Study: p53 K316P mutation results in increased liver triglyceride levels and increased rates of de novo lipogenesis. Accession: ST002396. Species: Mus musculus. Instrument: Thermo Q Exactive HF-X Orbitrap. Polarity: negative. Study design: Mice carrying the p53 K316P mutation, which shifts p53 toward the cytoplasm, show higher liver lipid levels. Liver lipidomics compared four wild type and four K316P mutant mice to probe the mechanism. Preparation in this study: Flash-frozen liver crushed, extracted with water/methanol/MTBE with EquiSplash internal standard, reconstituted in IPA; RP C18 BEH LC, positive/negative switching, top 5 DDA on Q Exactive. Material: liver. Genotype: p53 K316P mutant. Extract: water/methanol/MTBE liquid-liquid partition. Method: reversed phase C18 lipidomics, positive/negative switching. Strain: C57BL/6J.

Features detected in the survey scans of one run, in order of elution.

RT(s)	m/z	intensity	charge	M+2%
668	1642.2013	3.3e5	-	-
668	1614.1748	3.2e5	-	-
668	697.4829	3.0e5	-	-
670	849.5977	1.2e6	1	-
670	281.2489	6.2e5	-	-
670	701.5120	6.0e5	-	-
670	876.6349	5.1e5	-	-
670	1637.2086	3.7e5	-	-
670	824.5781	3.7e5	-	-
670	650.0518	2.8e5	-	-
671	886.6432	6.3e5	-	-
671	700.5015	3.3e5	-	-
672	679.9829	4.1e5	-	-
674	1640.3075	1.1e6	1	53
674	812.5838	1.0e6	-	-
674	662.5742	7.2e5	-	-
674	1799.1169	6.6e5	-	-
674	845.6337	6.4e5	-	-
675	564.5366	1.1e6	1	-
675	1500.9162	1.0e6	1	-
675	848.5951	8.3e5	-	-
675	1090.7525	8.2e5	-	-
675	616.5686	5.1e5	-	-
675	303.0272	4.7e5	-	-
675	1200.8344	4.4e5	-	-
675	714.5098	3.1e5	-	-
675	852.5759	3.1e5	-	-
675	1551.1864	2.8e5	-	-
675	1636.2170	2.7e5	-	-
675	435.0073	1.5e5	-	-
676	782.5716	1.2e6	1	-
676	636.5583	8.4e5	-	-
676	590.5524	7.3e5	-	-
676	819.6167	5.3e5	-	-
676	1634.2201	5.2e5	-	-
676	688.5900	4.5e5	1	-
676	875.6167	3.9e5	1	-
676	1657.2707	3.9e5	-	-
677	1553.2038	1.1e6	1	-
677	1529.2029	9.9e5	1	-
677	1559.1821	9.2e5	-	-
677	1605.2359	7.2e5	1	-
677	1503.1835	5.3e5	1	-
677	1211.7528	3.8e5	-	-
677	299.0686	3.4e5	-	-
677	405.0165	2.0e5	-	-
677	449.0040	1.4e5	-	-
679	892.6447	1.1e6	1	-
679	1562.1143	1.1e6	1	50
679	1249.8179	1.0e6	1	-
679	1265.8107	9.2e5	1	-
679	1592.1535	8.2e5	-	-
679	930.5475	6.6e5	-	-
679	699.4981	5.0e5	-	-
679	852.5301	4.1e5	-	-
679	1533.1658	4.0e5	-	-
679	1517.1362	2.4e5	-	-
679	311.2959	2.0e5	-	-
680	1567.1567	4.6e5	-	-
680	1490.1160	4.6e5	-	-
680	786.5283	4.1e5	-	-
680	1512.0972	4.1e5	1	-
680	851.5649	2.2e5	-	-
680	723.5807	2.0e5	-	-
680	1091.7550	2.0e5	-	-
681	908.6396	9.8e5	-	-
681	880.5334	3.1e5	-	-
681	672.4709	2.4e5	-	-
681	1538.1135	2.4e5	-	-
681	709.5620	1.9e5	-	-
681	331.0000	1.4e5	-	-
683	842.6307	8.7e5	1	-
683	698.5501	4.9e5	1	-
683	678.5588	2.8e5	-	-
683	248.9960	1.4e5	-	-
683	401.0041	1.1e5	-	-
684	870.5649	9.1e5	1	-
684	817.6154	7.9e5	-	-
684	1800.1189	6.1e5	-	-
684	736.5668	4.6e5	-	-
684	832.5127	3.6e5	-	-
684	1526.1979	3.5e5	-	-
684	868.6085	3.2e5	-	-
684	855.5487	2.5e5	-	-
685	866.6301	5.8e5	-	-
685	906.5470	3.0e5	-	-
685	850.6329	3.0e5	1	-
685	1575.1541	2.6e5	-	-
685	915.4955	1.7e5	-	-
685	236.9958	1.3e5	-	-
685	457.0103	1.2e5	-	-
685	382.9949	1.0e5	-	-
687	786.6034	1.1e6	1	-
687	855.5964	8.5e5	-	-
687	677.5460	7.9e5	1	-
687	820.6130	7.2e5	1	-
687	626.5490	7.0e5	1	-
687	808.5863	5.8e5	-	-
687	223.0283	4.1e5	-	-
687	760.5875	4.0e5	-	-
687	828.5274	3.0e5	-	-
687	1572.1354	3.0e5	-	-
687	738.5983	2.9e5	-	-
688	1578.2425	8.9e5	-	-
688	858.6791	5.9e5	-	-
688	894.6622	5.5e5	1	-
688	1570.2356	4.7e5	-	-
688	1642.3234	2.8e5	1	-
688	1645.2219	2.6e5	-	-
688	861.6555	2.5e5	-	-
688	566.5529	1.8e5	-	-
688	1637.2212	1.7e5	-	-
688	391.0011	1.6e5	-	-
688	505.0111	1.5e5	-	-
688	380.9971	1.5e5	-	-
688	493.0109	1.4e5	-	-
688	327.0064	1.3e5	-	-
688	350.9887	1.2e5	-	-
688	455.0141	1.1e5	-	-
688	250.9944	1.0e5	-	-
690	745.6231	1.1e6	1	-
690	979.6367	3.2e5	-	-
690	681.0376	2.4e5	-	-
690	525.0176	2.0e5	-	-
690	355.0003	1.2e5	-	-
690	1595.2422	1.1e5	-	-
690	442.0194	1.1e5	-	-
690	439.0196	1.1e5	-	-
691	1173.8020	7.4e5	1	33
691	540.0896	3.4e5	-	-
691	650.5735	3.2e5	-	-
691	259.0173	2.8e5	-	-
691	286.9933	1.9e5	-	-
691	716.5248	1.6e5	-	-
691	812.6198	1.6e5	-	-
691	1265.9795	1.6e5	-	-
691	204.9889	1.5e5	-	-
691	1216.8329	1.5e5	-	-
691	322.9935	1.2e5	-	-
692	1550.8942	1.2e6	1	25
692	934.6545	8.0e5	1	-
692	808.6238	6.7e5	1	-
692	820.5889	6.5e5	-	-
692	872.6392	5.7e5	1	-
692	862.6087	5.1e5	1	-
692	1616.3073	3.7e5	1	-
692	1553.2332	3.4e5	-	-
692	542.0892	2.9e5	-	-
692	1161.7363	2.6e5	1	-
692	787.6366	2.3e5	-	-
692	452.0372	2.3e5	-	-
692	636.5954	2.1e5	-	-
692	901.6138	1.9e5	-	-
692	842.6704	1.9e5	-	-
692	829.5799	1.9e5	-	-
692	1539.1851	1.9e5	-	-
692	1603.2480	1.6e5	-	-
692	332.9980	1.6e5	-	-
692	1765.9501	1.5e5	-	-
692	499.0207	1.5e5	-	-
692	368.9978	1.4e5	-	-
692	281.0024	1.0e5	-	-
694	886.6357	1.1e6	1	-
694	712.5670	7.4e5	1	-
694	1132.7735	5.3e5	1	-
694	848.5773	4.7e5	-	-
694	953.6205	4.6e5	-	-
694	1194.7877	4.1e5	-	-
694	1178.7817	3.4e5	-	-
694	676.5903	3.3e5	-	-
694	863.5052	2.8e5	-	-
694	666.6063	2.6e5	-	-
694	782.4996	1.3e5	-	-
694	348.9911	1.2e5	-	-
695	890.6409	8.1e5	1	-
695	624.5579	4.0e5	-	-
695	872.5810	3.9e5	1	-
695	675.4968	2.7e5	-	-
695	865.5782	2.5e5	-	-
695	889.5759	1.1e5	-	-
695	319.0001	1.0e5	-	-
696	872.6847	9.5e5	1	-
696	737.5962	6.0e5	-	-
696	808.5858	5.6e5	-	-
696	863.6557	4.8e5	-	-
696	864.6555	4.6e5	-	-
696	890.5907	4.2e5	1	-
696	726.5614	3.0e5	-	-
696	784.5892	2.9e5	-	-
696	1551.2220	2.5e5	1	-
696	898.5828	1.8e5	-	-
696	702.5819	1.5e5	-	-
696	413.0043	1.3e5	-	-
696	511.0205	1.0e5	-	-
698	794.6545	9.1e5	1	-
698	840.6598	8.6e5	1	-
698	758.5742	7.9e5	1	-
698	1106.7590	5.1e5	1	-
698	830.6336	5.1e5	-	-
698	914.5523	4.9e5	-	-
